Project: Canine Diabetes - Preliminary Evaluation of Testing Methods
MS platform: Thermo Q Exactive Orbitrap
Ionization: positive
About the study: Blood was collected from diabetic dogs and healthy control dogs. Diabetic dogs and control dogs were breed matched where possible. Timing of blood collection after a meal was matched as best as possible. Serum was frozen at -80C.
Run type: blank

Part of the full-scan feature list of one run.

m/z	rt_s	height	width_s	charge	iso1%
197.153	17	2.7e5	32	-	-
183.101	17	2.2e5	62	-	-
144.992	17	1.2e5	24	-	-
132.102	17	9.4e4	20	-	-
209.115	17	8.9e4	27	-	-
154.050	17	6.7e4	5	-	-
195.099	17	1.4e5	26	-	-
193.083	17	1.2e5	24	-	-
157.048	17	1.2e5	26	-	-
149.060	17	9.7e4	27	-	-
133.101	18	7.8e4	26	-	-
106.539	18	8.0e4	20	-	-
102.518	18	6.6e4	6	-	-
90.020	18	6.6e4	3	-	-
132.065	19	1.4e5	31	-	-
149.940	19	1.3e5	22	-	-
223.168	19	7.0e4	25	-	-
211.169	19	1.5e5	33	-	-
211.205	19	7.8e4	29	-	-
157.993	20	1.4e5	22	-	-
116.528	20	6.6e4	21	-	-
93.015	20	7.2e4	18	-	-
104.523	21	7.0e4	14	-	-
169.046	21	7.3e4	22	-	-
215.164	21	2.1e5	30	-	-
165.053	21	8.6e4	22	-	-
168.024	21	6.9e4	7	-	-
142.962	21	1.4e5	17	-	-
107.950	22	8.0e4	19	-	-
131.045	22	7.9e4	23	-	-
219.006	22	7.7e4	19	-	-
89.035	22	2.5e5	351	-	-
90.020	22	7.9e4	10	-	-
156.042	24	9.7e4	27	-	-
135.101	24	7.9e4	24	-	-
114.971	27	7.9e4	24	-	-
142.962	27	1.4e5	6	-	-
140.981	27	7.1e4	22	-	-
120.077	29	1.7e5	28	-	-
195.968	29	8.7e4	23	-	-
147.989	29	7.5e4	21	-	-
83.022	31	1.6e5	16	-	-
187.986	31	8.3e4	21	-	-
184.018	32	9.3e4	1	-	-
216.011	33	5.0e5	3	-	-
202.979	33	3.3e5	3	-	-
212.963	33	2.6e5	3	-	-
141.978	33	1.4e5	23	-	-
214.028	33	1.2e5	2	-	-
212.052	33	1.2e5	2	-	-
191.049	33	1.1e5	2	-	-
220.003	33	1.1e5	2	-	-
207.008	33	1.1e5	1	-	-
239.236	33	9.3e4	20	-	-
165.045	33	5.5e5	2	-	-
179.013	33	3.9e5	2	-	-
156.974	33	3.0e5	3	-	-
171.026	33	2.5e5	2	-	-
205.028	33	2.5e5	2	-	-
177.033	33	2.4e5	2	-	-
174.034	33	2.1e5	3	-	-
165.034	33	1.2e5	2	-	-
207.055	33	1.1e5	1	-	-
222.037	33	1.1e5	2	-	-
102.997	33	1.1e5	2	-	-
235.980	33	1.0e5	2	-	-
192.044	33	1.0e5	1	-	-
215.049	33	1.0e5	2	-	-
203.049	33	9.1e4	1	-	-
279.158	33	8.8e4	17	-	-
178.029	33	8.8e4	1	-	-
192.008	33	8.7e4	2	-	-
252.960	33	8.2e4	1	-	-
139.029	33	4.0e5	3	-	-
356.940	33	3.4e5	2	-	-
137.050	33	3.3e5	2	-	-
162.981	33	3.1e5	2	-	-
96.024	33	3.1e5	2	-	-
235.992	33	2.9e5	2	-	-
177.008	33	2.8e5	3	-	-
236.976	33	2.6e5	2	-	-
194.023	33	2.5e5	2	-	-
200.049	33	2.4e5	2	-	-
281.997	33	2.2e5	2	-	-
254.002	33	2.2e5	2	-	-
272.942	33	2.1e5	2	-	-
130.992	33	2.0e5	2	-	-
167.024	33	1.9e5	2	-	-
181.028	33	1.6e5	3	-	-
204.008	33	1.5e5	2	-	-
232.021	33	1.4e5	2	-	-
384.934	33	1.2e5	1	-	-
227.164	33	1.1e5	32	-	-
154.967	33	1.0e5	2	-	-
434.929	33	1.0e5	1	-	-
240.926	33	9.5e4	1	-	-
186.034	33	5.7e5	2	-	-
149.014	33	5.2e5	3	-	-
194.042	33	5.0e5	2	-	-
179.990	33	4.8e5	3	-	-
